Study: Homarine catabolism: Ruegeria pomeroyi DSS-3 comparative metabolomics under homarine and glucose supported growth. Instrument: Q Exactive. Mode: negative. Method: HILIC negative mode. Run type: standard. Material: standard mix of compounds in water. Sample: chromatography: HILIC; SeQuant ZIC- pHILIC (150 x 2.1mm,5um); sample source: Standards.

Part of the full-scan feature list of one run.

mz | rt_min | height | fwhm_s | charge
116.927 | 0.08 | 2.6e7 | 5 | -
61.987 | 0.08 | 1.7e7 | 4 | -
68.013 | 0.08 | 8.7e6 | 3 | -
98.024 | 0.08 | 4.4e6 | 4 | -
72.992 | 0.08 | 3.6e6 | 5 | -
85.998 | 0.08 | 3.1e6 | 5 | -
86.024 | 0.08 | 2.8e6 | 4 | -
96.008 | 0.08 | 2.8e6 | 5 | -
82.029 | 0.08 | 2.7e6 | 5 | -
125.035 | 0.08 | 2.6e6 | 4 | -
108.020 | 0.08 | 2.4e6 | 4 | -
100.003 | 0.08 | 1.9e6 | 5 | -
183.031 | 0.08 | 1.5e6 | 6 | -
114.019 | 0.08 | 1.4e6 | 5 | -
96.959 | 0.08 | 1.4e6 | 4 | -
69.008 | 0.08 | 1.4e6 | 4 | -
74.024 | 0.08 | 1.3e6 | 5 | -
87.008 | 0.08 | 1.0e6 | 5 | -
72.008 | 0.08 | 8.7e5 | 4 | -
73.028 | 0.08 | 7.8e5 | 4 | -
154.061 | 0.08 | 7.5e5 | 7 | -
112.998 | 0.08 | 6.5e5 | 4 | -
87.019 | 0.08 | 6.0e5 | 5 | -
71.013 | 0.08 | 5.8e5 | 6 | -
100.039 | 0.08 | 5.5e5 | 5 | -
73.016 | 0.11 | 2.1e6 | 5 | -
255.233 | 0.13 | 7.9e7 | 4 | 1
281.249 | 0.13 | 3.1e6 | 5 | -
311.169 | 0.13 | 8.7e5 | 5 | -
297.243 | 0.13 | 7.2e5 | 7 | -
325.184 | 0.13 | 6.8e5 | 5 | -
299.259 | 0.13 | 5.2e5 | 6 | -
88.039 | 0.13 | 4.7e5 | 5 | -
283.264 | 0.14 | 9.1e7 | 4 | 1
80.964 | 0.14 | 1.1e6 | 35 | -
109.040 | 0.14 | 7.7e5 | 25 | -
99.055 | 0.14 | 6.2e5 | 8 | -
157.015 | 0.14 | 5.0e5 | 14 | -
85.040 | 0.14 | 4.5e5 | 6 | -
83.024 | 0.19 | 1.3e6 | 26 | -
85.998 | 0.21 | 1.3e6 | 10 | -
61.987 | 0.44 | 2.1e6 | 8 | -
61.987 | 0.60 | 1.9e6 | 6 | -
61.987 | 0.68 | 2.0e6 | 5 | -
61.987 | 0.84 | 1.7e6 | 7 | -
80.964 | 0.88 | 6.0e5 | 246 | -
61.987 | 0.96 | 1.7e6 | 13 | -
298.943 | 1.29 | 1.0e6 | 9 | 1
61.987 | 1.34 | 1.6e6 | 5 | -
149.027 | 1.37 | 3.8e6 | 9 | 1
413.077 | 1.37 | 6.7e5 | 11 | 1
61.987 | 1.42 | 1.7e6 | 9 | -
333.192 | 1.43 | 6.5e5 | 10 | 1
261.134 | 1.52 | 1.4e6 | 8 | 1
157.123 | 1.52 | 9.0e5 | 8 | 1
317.124 | 1.52 | 4.8e5 | 9 | 1
61.987 | 1.55 | 1.7e6 | 4 | -
258.135 | 1.58 | 4.7e5 | 8 | 1
161.081 | 1.60 | 7.1e5 | 6 | 1
247.119 | 1.62 | 3.7e6 | 7 | 1
231.087 | 1.63 | 1.4e6 | 6 | 1
99.008 | 1.63 | 7.3e5 | 8 | -
281.052 | 1.65 | 2.2e7 | 8 | 1
149.027 | 1.65 | 4.2e6 | 8 | 1
258.150 | 1.65 | 1.6e6 | 23 | -
165.040 | 1.65 | 8.4e5 | 9 | -
563.112 | 1.65 | 4.5e5 | 6 | 1
101.023 | 1.69 | 7.3e5 | 8 | -
61.987 | 1.72 | 1.8e6 | 10 | -
244.119 | 1.74 | 4.6e5 | 7 | 1
233.103 | 1.75 | 1.8e6 | 7 | 1
61.987 | 1.79 | 1.6e6 | 6 | -
215.092 | 1.80 | 9.6e5 | 7 | 1
217.071 | 1.80 | 6.4e5 | 7 | 1
163.076 | 1.83 | 1.9e6 | 9 | 1
107.049 | 1.85 | 3.1e6 | 10 | 1
171.048 | 1.88 | 2.3e6 | 7 | 1
61.987 | 1.88 | 1.7e6 | 4 | -
205.036 | 1.88 | 1.4e6 | 7 | 1
112.984 | 1.88 | 6.8e5 | 9 | -
231.087 | 1.88 | 6.4e5 | 7 | 1
101.023 | 1.89 | 2.2e6 | 12 | 1
175.097 | 1.91 | 2.9e6 | 7 | 1
116.927 | 1.92 | 1.6e6 | 21 | -
287.077 | 1.92 | 8.0e5 | 9 | 1
137.023 | 1.99 | 4.8e7 | 6 | 1
93.033 | 1.99 | 1.5e7 | 6 | 1
81.045 | 1.99 | 1.4e6 | 126 | -
73.028 | 2.00 | 7.5e5 | 7 | -
83.024 | 2.04 | 1.7e6 | 18 | -
82.040 | 2.04 | 6.2e5 | 7 | -
65.013 | 2.04 | 5.3e5 | 4 | -
201.076 | 2.07 | 6.2e5 | 9 | 1
145.086 | 2.08 | 1.8e6 | 7 | 1
147.011 | 2.15 | 9.9e6 | 7 | 1
161.081 | 2.16 | 1.8e7 | 7 | 1
106.040 | 2.18 | 4.8e6 | 7 | 1
217.071 | 2.18 | 1.6e6 | 6 | 1
99.008 | 2.21 | 4.5e7 | 5 | 1
145.050 | 2.21 | 3.2e7 | 5 | 1
91.021 | 2.21 | 2.6e6 | 4 | -
237.124 | 2.21 | 8.4e5 | 5 | -
131.070 | 2.22 | 4.4e7 | 4 | 1
101.023 | 2.22 | 3.5e7 | 4 | 1
187.061 | 2.22 | 6.8e6 | 4 | 1
101.060 | 2.22 | 6.2e6 | 4 | -
61.995 | 2.22 | 5.7e6 | 483 | -
85.028 | 2.22 | 3.6e6 | 5 | -
61.987 | 2.22 | 2.3e6 | 18 | -
269.067 | 2.22 | 1.1e6 | 4 | -
83.013 | 2.22 | 8.6e5 | 5 | -
149.027 | 2.24 | 7.1e7 | 4 | 1
147.065 | 2.24 | 2.7e7 | 4 | 1
121.028 | 2.24 | 6.6e6 | 4 | 1
171.066 | 2.24 | 9.3e5 | 4 | -
115.039 | 2.24 | 6.1e5 | 5 | -
150.026 | 2.24 | 5.9e5 | 3 | -
267.973 | 2.24 | 4.6e5 | 3 | -
75.008 | 2.25 | 2.5e6 | 144 | -
98.948 | 2.25 | 6.7e5 | 67 | -
132.056 | 2.25 | 6.2e5 | 11 | -
103.039 | 2.27 | 7.1e6 | 6 | 1
131.034 | 2.30 | 3.0e6 | 7 | 1
134.046 | 2.35 | 9.0e5 | 24 | -
117.055 | 2.36 | 1.1e6 | 8 | 1
83.024 | 2.40 | 9.7e5 | 8 | -
83.024 | 2.47 | 9.0e5 | 16 | 1
87.044 | 2.52 | 4.6e5 | 59 | -
116.927 | 2.66 | 1.5e6 | 122 | -
61.987 | 2.69 | 1.6e6 | 6 | -
61.987 | 2.82 | 1.6e6 | 10 | -
304.079 | 2.82 | 5.3e5 | 37 | -
125.035 | 2.83 | 5.0e6 | 36 | 1
241.083 | 2.85 | 1.3e6 | 34 | 1
83.024 | 2.90 | 1.4e6 | 13 | -
61.987 | 3.07 | 1.7e6 | 14 | -
61.987 | 3.19 | 1.6e6 | 9 | -
98.948 | 3.32 | 4.4e5 | 5 | -
138.066 | 3.38 | 5.0e5 | 24 | -
83.024 | 3.41 | 6.1e5 | 4 | -
83.024 | 3.52 | 9.3e5 | 7 | -
61.987 | 3.54 | 1.7e6 | 21 | -
115.039 | 3.58 | 4.7e5 | 32 | -
134.046 | 3.77 | 5.2e6 | 33 | -
61.987 | 3.81 | 1.6e6 | 6 | -
250.094 | 3.83 | 6.8e5 | 33 | 1
115.039 | 3.88 | 6.4e5 | 26 | 1
107.035 | 3.94 | 6.7e5 | 5 | 1
61.987 | 4.02 | 1.7e6 | 12 | -
164.107 | 4.12 | 2.2e6 | 9 | 1
61.987 | 4.14 | 1.7e6 | 6 | -
83.024 | 4.32 | 1.6e6 | 12 | -
109.040 | 4.32 | 9.4e5 | 9 | -
82.040 | 4.32 | 5.6e5 | 6 | -
65.013 | 4.32 | 5.5e5 | 6 | -
92.024 | 4.32 | 5.0e5 | 6 | -
106.040 | 4.42 | 6.5e6 | 4 | 1
107.035 | 4.42 | 1.3e6 | 4 | -
91.029 | 4.42 | 8.3e5 | 4 | -
132.056 | 4.42 | 6.8e5 | 5 | -
145.051 | 4.42 | 5.3e5 | 4 | -
73.028 | 4.43 | 4.2e6 | 37 | -
116.927 | 4.45 | 8.0e5 | 26 | -
135.030 | 4.52 | 3.3e6 | 21 | 1
83.024 | 4.52 | 1.6e6 | 10 | -
126.904 | 4.63 | 2.6e7 | 11 | -
61.987 | 4.63 | 2.0e6 | 26 | -
316.739 | 4.63 | 4.5e5 | 14 | -
188.905 | 4.65 | 8.3e5 | 10 | -
61.987 | 4.74 | 4.3e6 | 11 | -
87.044 | 4.76 | 8.1e5 | 59 | -
116.927 | 4.85 | 6.2e5 | 7 | -
107.035 | 5.08 | 9.8e5 | 6 | -
134.046 | 5.12 | 1.0e7 | 22 | 1
116.927 | 5.23 | 8.0e5 | 115 | -
106.040 | 5.30 | 4.3e6 | 13 | -
81.045 | 5.30 | 1.4e6 | 194 | 1
132.056 | 5.30 | 5.8e5 | 8 | -
82.040 | 5.31 | 4.8e5 | 5 | -
112.050 | 5.50 | 3.4e6 | 21 | 1
76.969 | 5.52 | 5.6e5 | 383 | -
73.028 | 5.53 | 1.1e6 | 22 | -
81.045 | 5.56 | 1.3e6 | 10 | 1
73.028 | 5.61 | 1.3e6 | 5 | -
65.013 | 5.61 | 5.7e5 | 5 | -
92.024 | 5.61 | 5.5e5 | 6 | -
81.045 | 5.69 | 1.4e6 | 7 | -
73.028 | 5.73 | 1.8e6 | 10 | -
81.045 | 5.75 | 1.4e6 | 12 | -
98.948 | 5.76 | 6.2e5 | 130 | -
61.987 | 5.78 | 2.5e6 | 15 | -
83.013 | 5.78 | 1.5e6 | 21 | -
75.008 | 5.86 | 2.4e6 | 16 | -
83.024 | 5.86 | 2.2e6 | 4 | -
91.029 | 5.86 | 8.6e5 | 19 | -
145.051 | 5.86 | 7.1e5 | 9 | -
68.013 | 5.86 | 6.2e5 | 7 | -
65.013 | 5.86 | 5.9e5 | 7 | -
82.029 | 5.86 | 5.5e5 | 6 | -
107.043 | 5.86 | 5.1e5 | 14 | -
